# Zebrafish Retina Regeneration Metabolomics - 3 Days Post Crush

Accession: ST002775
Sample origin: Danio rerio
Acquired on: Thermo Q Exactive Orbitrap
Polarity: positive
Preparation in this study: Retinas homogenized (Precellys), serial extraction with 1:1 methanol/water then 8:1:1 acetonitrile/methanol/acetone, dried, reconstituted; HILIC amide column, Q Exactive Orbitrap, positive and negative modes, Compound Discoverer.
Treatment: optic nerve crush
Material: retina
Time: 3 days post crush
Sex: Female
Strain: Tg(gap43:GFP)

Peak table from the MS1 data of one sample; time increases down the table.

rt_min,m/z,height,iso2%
3.55,104.071,8.3e5,-
3.55,498.803,6.2e5,-
3.55,281.161,6.0e5,-
3.55,252.116,4.5e5,-
3.55,272.091,4.2e5,-
3.55,128.082,3.0e5,-
3.55,782.566,2.4e5,-
3.55,251.047,2.0e5,-
3.55,217.014,1.9e5,-
3.57,220.064,3.7e5,-
3.57,706.537,3.2e5,-
3.57,788.616,3.0e5,-
3.57,136.052,2.6e5,-
3.57,351.152,2.3e5,-
3.57,153.080,2.1e5,-
3.57,463.193,1.8e5,-
3.57,132.987,1.6e5,-
3.57,405.188,1.6e5,-
3.57,236.222,1.6e5,-
3.57,169.099,1.4e5,-
3.59,135.102,2.8e6,-
3.59,734.569,1.5e6,10
3.59,232.108,1.4e6,-
3.59,164.093,1.0e6,-
3.59,259.103,6.3e5,-
3.59,304.140,5.4e5,-
3.59,128.107,5.2e5,-
3.59,101.060,3.4e5,-
3.59,332.871,3.3e5,-
3.59,210.062,2.9e5,-
3.59,208.181,2.7e5,-
3.59,189.073,2.6e5,-
3.59,110.072,2.6e5,-
3.59,756.551,2.2e5,-
3.59,236.113,2.0e5,-
3.59,127.062,1.4e5,-
3.60,238.093,1.2e6,-
3.60,118.086,5.0e5,-
3.60,204.087,4.7e5,-
3.60,260.075,3.3e5,-
3.60,184.083,2.6e5,-
3.60,295.113,2.6e5,-
3.60,343.295,2.5e5,-
3.60,134.071,2.5e5,-
3.60,148.087,1.4e5,-
3.62,121.065,1.2e6,-
3.62,219.113,1.1e6,-
3.62,298.114,6.6e5,-
3.62,194.067,5.7e5,-
3.62,178.119,5.2e5,-
3.62,258.095,4.5e5,-
3.62,197.114,3.6e5,-
3.62,191.093,3.4e5,-
3.62,138.091,3.3e5,-
3.62,99.092,3.1e5,-
3.62,212.078,3.0e5,-
3.62,226.093,2.0e5,-
3.62,216.049,1.7e5,-
3.62,132.077,1.7e5,-
3.64,125.107,3.3e6,-
3.64,207.113,1.4e6,-
3.64,247.042,5.0e5,-
3.64,202.180,4.0e5,-
3.64,346.222,2.8e5,-
3.64,194.129,2.4e5,-
3.64,205.097,2.3e5,-
3.64,170.092,2.3e5,-
3.64,182.118,2.0e5,-
3.64,253.118,1.4e5,-
3.66,360.171,1.9e6,-
3.66,182.067,9.6e5,-
3.66,159.028,9.1e5,-
3.66,134.081,8.9e5,-
3.66,154.072,8.7e5,-
3.66,233.149,6.1e5,-
3.66,180.051,6.0e5,-
3.66,115.050,5.4e5,-
3.66,286.201,3.6e5,-
3.66,149.107,3.5e5,-
3.66,221.092,3.2e5,-
3.66,187.108,2.7e5,-
3.66,175.087,2.0e5,-
3.66,150.122,1.7e5,-
3.66,180.589,1.6e5,-
3.67,217.068,1.9e6,-
3.67,321.042,3.5e5,-
3.67,138.037,2.5e5,-
3.67,198.112,2.1e5,-
3.67,316.086,1.4e5,-
3.69,211.119,7.5e5,-
3.69,180.102,7.1e5,-
3.69,315.085,2.7e5,-
3.69,128.046,2.6e5,-
3.69,310.130,2.3e5,-
3.71,118.123,2.9e6,-
3.71,268.104,1.4e6,-
3.71,219.134,1.9e5,-
3.73,127.073,1.3e6,-
3.73,140.082,1.2e6,-
3.73,296.119,7.1e5,-
3.73,137.095,5.9e5,-
3.73,236.092,4.0e5,-
3.73,276.126,4.0e5,-
3.73,279.170,3.9e5,-
3.73,163.086,2.4e5,-
3.73,136.062,2.2e5,-
3.73,73.780,1.5e5,-
3.73,95.061,1.4e5,-
3.74,86.097,3.2e6,-
3.74,258.170,1.3e6,-
3.74,278.185,1.0e6,-
3.74,189.102,4.9e5,-
3.74,361.175,4.5e5,-
3.74,150.122,4.1e5,-
3.74,228.149,3.9e5,-
3.74,152.082,3.9e5,-
3.74,210.098,3.3e5,-
3.74,156.113,2.6e5,-
3.74,202.144,2.3e5,-
3.74,220.118,1.5e5,-
3.76,126.066,2.9e6,-
3.76,208.164,2.6e6,-
3.76,330.094,5.9e5,-
3.76,242.113,4.6e5,-
3.76,178.097,3.9e5,-
3.76,113.071,3.8e5,-
3.76,162.058,3.2e5,-
3.76,216.171,3.2e5,-
3.76,155.118,2.8e5,-
3.76,150.077,2.2e5,-
3.76,372.220,2.2e5,-
3.76,148.060,2.2e5,-
3.76,325.187,2.0e5,-
3.76,162.998,1.6e5,-
3.76,122.099,1.6e5,-
3.76,158.118,1.4e5,-
3.78,311.117,5.9e5,-
3.78,220.108,2.4e5,-
3.78,453.180,1.5e5,-
3.80,177.102,2.5e6,-
3.80,188.139,1.5e6,-
3.80,175.108,1.5e6,-
3.80,104.071,4.1e5,-
3.80,322.212,2.0e5,-
3.80,222.062,1.9e5,-
3.80,153.102,1.7e5,-
3.80,606.376,1.7e5,-
3.80,198.106,1.6e5,-
3.80,106.087,1.4e5,-
3.80,88.051,1.4e5,-
3.81,399.127,2.5e6,-
3.81,206.175,1.1e6,-
3.81,201.123,9.9e5,-
3.81,178.144,8.0e5,-
3.81,90.056,4.7e5,-
3.81,415.101,2.1e5,-
3.81,296.142,1.9e5,-
3.81,172.170,1.9e5,-
3.81,378.142,1.5e5,-
3.83,149.082,1.6e6,-
3.83,190.144,9.0e5,-
3.83,608.392,7.9e5,-
3.83,258.929,2.9e5,-
3.83,87.045,2.3e5,-
3.83,195.124,2.2e5,-
3.83,152.071,2.1e5,-
3.83,272.185,2.0e5,-
3.83,102.067,2.0e5,-
3.83,180.113,1.9e5,-
3.85,263.096,1.0e6,-
3.85,285.083,5.4e5,-
3.85,213.102,2.3e5,-
3.85,307.065,2.3e5,-
3.85,158.081,1.7e5,-
3.85,179.129,1.4e5,-
3.87,260.186,2.1e6,-
3.87,568.340,1.9e6,6
3.87,287.150,1.3e6,-
3.87,140.959,6.5e5,-
3.87,580.361,6.3e5,-
3.87,216.069,4.0e5,-
3.87,115.087,3.6e5,-
3.87,196.083,3.5e5,-
3.88,74.072,1.2e6,-
3.88,185.082,3.8e5,-
3.88,176.128,3.1e5,-
3.88,171.113,1.7e5,-
3.90,130.098,2.7e6,-
3.90,522.355,1.5e6,-
3.90,703.575,7.3e5,-
3.90,542.324,7.2e5,-
3.90,191.048,6.1e5,-
3.90,219.134,3.6e5,-
3.90,100.051,2.9e5,-
3.90,117.104,2.7e5,-
3.90,251.150,2.5e5,-
3.90,237.073,2.1e5,-
3.90,133.068,2.1e5,-
3.90,364.180,1.4e5,-
3.90,132.138,1.4e5,-
